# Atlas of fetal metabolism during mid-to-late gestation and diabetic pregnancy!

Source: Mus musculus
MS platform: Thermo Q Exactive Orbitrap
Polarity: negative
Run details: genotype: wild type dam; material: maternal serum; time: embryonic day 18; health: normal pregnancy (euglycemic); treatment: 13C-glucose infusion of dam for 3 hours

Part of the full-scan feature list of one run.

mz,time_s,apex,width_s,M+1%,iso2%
238.910,699,1.3e4,70,-,-
242.913,699,1.2e4,36,-,-
260.891,699,1.2e4,36,-,-
156.938,699,1.2e4,47,-,-
172.975,699,1.1e4,43,-,-
140.964,702,1.0e5,54,14,16
182.990,702,8.6e4,35,-,-
180.957,702,5.3e4,43,14,-
206.045,702,5.1e4,94,-,-
136.960,702,4.5e4,64,-,-
228.931,702,2.7e4,43,-,-
290.028,702,1.2e4,47,-,-
300.902,702,1.1e4,36,-,-
282.905,702,1.1e4,32,-,-
122.966,706,1.3e5,64,-,-
184.966,706,7.3e4,61,-,-
231.991,706,5.2e4,25,-,-
140.977,706,4.9e4,60,-,-
298.912,706,4.1e4,39,13,-
206.948,706,2.4e4,54,-,-
148.960,706,1.7e4,50,-,-
320.894,706,1.7e4,25,-,-
305.061,706,1.1e4,14,-,-
94.991,709,9.1e4,94,-,-
323.144,709,3.4e4,24,-,-
394.076,709,2.0e4,21,-,-
485.196,709,1.5e4,14,-,-
116.905,709,1.1e4,314,-,-
265.044,713,4.1e4,40,-,-
153.065,713,3.3e4,35,-,-
309.052,713,3.2e4,17,-,-
281.021,713,1.6e4,37,-,-
303.012,713,1.2e4,30,-,-
243.080,717,6.2e4,40,-,-
287.038,717,4.8e4,37,-,-
291.054,717,4.8e4,34,-,-
285.037,717,3.7e4,40,-,-
433.130,717,2.1e4,27,-,-
252.080,717,1.4e4,34,-,-
182.987,720,8.9e4,20,-,-
246.991,720,6.5e4,24,-,-
174.945,720,6.4e4,97,-,-
216.927,720,5.7e4,87,-,-
359.093,720,4.1e4,30,37,-
184.951,720,2.6e4,106,-,-
437.146,720,2.1e4,27,-,-
455.125,720,1.8e4,27,-,-
363.020,720,1.5e4,23,-,-
531.106,720,1.5e4,23,-,-
185.077,720,1.4e4,27,-,-
146.044,720,1.3e4,320,-,-
381.075,720,1.2e4,30,-,-
265.056,723,4.7e5,27,6,-
237.123,723,4.0e5,392,12,-
145.077,723,2.2e5,17,-,-
145.142,723,1.5e5,17,-,-
219.065,723,1.1e5,34,-,-
243.074,723,9.6e4,23,-,-
117.927,723,7.1e4,40,-,-
269.072,723,5.8e4,30,-,-
308.056,723,5.4e4,94,-,-
499.269,723,5.4e4,20,41,-
281.030,723,4.5e4,27,-,-
427.126,723,3.5e4,23,-,-
114.932,723,3.4e4,37,-,-
413.130,723,3.3e4,27,-,-
145.106,723,3.1e4,20,-,-
343.033,723,2.7e4,27,-,-
199.068,723,2.7e4,27,-,-
118.925,723,2.5e4,34,-,-
238.107,723,2.4e4,363,-,-
201.063,723,2.1e4,27,-,-
595.212,723,2.0e4,20,-,-
272.882,723,2.0e4,169,-,-
476.143,723,2.0e4,27,-,-
425.024,723,2.0e4,20,-,-
190.990,723,2.0e4,34,-,-
94.969,723,2.0e4,91,-,-
143.081,723,2.0e4,23,-,-
521.263,723,1.8e4,17,-,-
581.216,723,1.7e4,17,-,-
251.962,723,1.5e4,27,-,-
435.122,723,1.5e4,20,-,-
192.910,723,1.4e4,73,-,-
429.158,723,1.4e4,17,-,-
285.015,723,1.4e4,17,-,-
226.107,723,1.3e4,88,-,-
445.017,723,1.3e4,23,-,-
155.106,723,1.2e4,314,-,-
123.945,723,1.2e4,33,-,-
196.893,723,1.2e4,20,-,-
387.150,723,1.2e4,20,-,-
127.038,723,1.1e4,330,-,-
155.070,723,1.1e4,368,-,-
319.062,727,3.9e5,27,9,6
331.182,727,3.2e5,23,21,13
169.097,727,2.8e5,30,9,-
194.904,727,2.6e5,74,-,-
229.079,727,2.4e5,27,8,-
291.203,727,1.8e5,20,12,-
